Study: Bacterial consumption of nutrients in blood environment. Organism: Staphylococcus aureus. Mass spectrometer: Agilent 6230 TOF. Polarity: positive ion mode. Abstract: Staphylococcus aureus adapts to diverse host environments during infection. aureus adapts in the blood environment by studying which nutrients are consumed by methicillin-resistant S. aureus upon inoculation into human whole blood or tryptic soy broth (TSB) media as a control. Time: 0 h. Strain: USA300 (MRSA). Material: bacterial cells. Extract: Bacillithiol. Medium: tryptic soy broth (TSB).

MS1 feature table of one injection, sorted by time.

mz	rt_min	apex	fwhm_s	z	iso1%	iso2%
272.102	17.23	1.2e4	85	-	-	-
270.110	17.24	1.4e4	106	-	-	-
235.087	17.24	1.4e4	9	-	-	-
276.992	17.24	8.8e3	29	-	-	-
218.152	17.24	8.3e3	10	-	-	-
345.015	17.24	7.9e3	97	-	-	-
524.381	17.24	7.2e3	86	-	-	-
322.190	17.26	1.8e4	10	-	-	-
158.994	17.26	1.4e4	9	-	-	-
216.079	17.26	9.2e3	12	-	-	-
252.993	17.26	9.0e3	12	-	-	-
399.248	17.26	8.7e3	120	-	-	-
121.557	17.26	8.3e3	10	-	-	-
200.006	17.28	2.0e4	13	-	-	-
151.127	17.29	8.0e3	31	-	-	-
287.094	17.31	1.2e4	11	-	-	-
352.955	17.31	1.0e4	31	-	-	-
277.175	17.31	7.4e3	7	-	-	-
517.251	17.31	7.2e3	380	-	-	-
287.091	17.33	1.2e4	62	-	-	-
178.116	17.33	9.9e3	18	-	-	-
291.099	17.33	9.6e3	28	-	-	-
147.001	17.33	8.2e3	38	-	-	-
246.063	17.34	2.5e4	98	-	-	-
199.091	17.34	1.2e4	15	-	-	-
277.108	17.38	1.2e4	29	-	-	-
219.055	17.38	9.9e3	31	-	-	-
362.979	17.38	8.5e3	39	-	-	-
80.046	17.39	3.0e4	6	-	-	-
218.146	17.39	8.3e3	28	-	-	-
578.391	17.39	7.2e3	314	-	-	-
241.092	17.41	3.6e4	60	-	-	-
127.069	17.41	3.2e4	67	-	-	-
200.016	17.41	2.1e4	9	-	-	-
142.070	17.41	1.1e4	65	-	-	-
175.033	17.41	1.0e4	45	-	-	-
189.061	17.41	8.4e3	17	-	-	-
121.555	17.41	8.0e3	18	-	-	-
76.037	17.43	1.8e4	25	-	-	-
313.997	17.43	1.2e4	10	-	-	-
